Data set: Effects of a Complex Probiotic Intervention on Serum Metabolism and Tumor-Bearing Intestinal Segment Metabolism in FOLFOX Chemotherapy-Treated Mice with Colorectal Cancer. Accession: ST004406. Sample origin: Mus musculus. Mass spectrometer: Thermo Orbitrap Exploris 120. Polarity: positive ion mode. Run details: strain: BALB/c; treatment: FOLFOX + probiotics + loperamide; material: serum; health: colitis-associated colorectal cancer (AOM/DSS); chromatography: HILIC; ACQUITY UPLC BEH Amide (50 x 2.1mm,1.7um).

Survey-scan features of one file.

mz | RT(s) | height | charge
820.404 | 96 | 1.1e5 | -
87.519 | 96 | 1.1e5 | -
1071.081 | 96 | 9.9e4 | -
775.659 | 96 | 9.5e4 | -
996.416 | 96 | 8.9e4 | -
782.623 | 97 | 7.4e5 | -
394.295 | 98 | 3.9e5 | -
88.112 | 98 | 1.6e5 | -
730.067 | 98 | 1.6e5 | -
181.999 | 98 | 9.8e4 | -
78.287 | 98 | 1.2e6 | -
130.065 | 98 | 4.3e5 | -
144.065 | 99 | 1.8e5 | -
1114.085 | 99 | 1.4e5 | -
1112.091 | 99 | 7.3e4 | -
313.545 | 100 | 1.5e5 | -
158.081 | 100 | 1.0e5 | -
77.950 | 100 | 8.9e5 | -
139.050 | 100 | 6.7e5 | -
166.086 | 100 | 5.5e5 | -
130.050 | 100 | 3.4e5 | -
128.070 | 100 | 3.3e5 | -
100.039 | 100 | 3.1e5 | -
114.055 | 100 | 2.4e5 | -
81.290 | 101 | 3.0e6 | -
102.128 | 101 | 3.0e6 | -
185.071 | 101 | 1.5e6 | -
79.452 | 101 | 1.5e6 | -
79.008 | 101 | 1.4e6 | -
735.995 | 101 | 1.1e6 | -
159.076 | 101 | 9.3e5 | -
737.990 | 101 | 7.5e5 | -
204.087 | 101 | 7.0e5 | -
87.295 | 101 | 6.8e5 | -
729.999 | 101 | 5.9e5 | -
264.107 | 101 | 4.5e5 | -
739.989 | 101 | 4.5e5 | -
358.979 | 101 | 4.0e5 | -
741.590 | 101 | 4.0e5 | -
203.081 | 101 | 3.6e5 | -
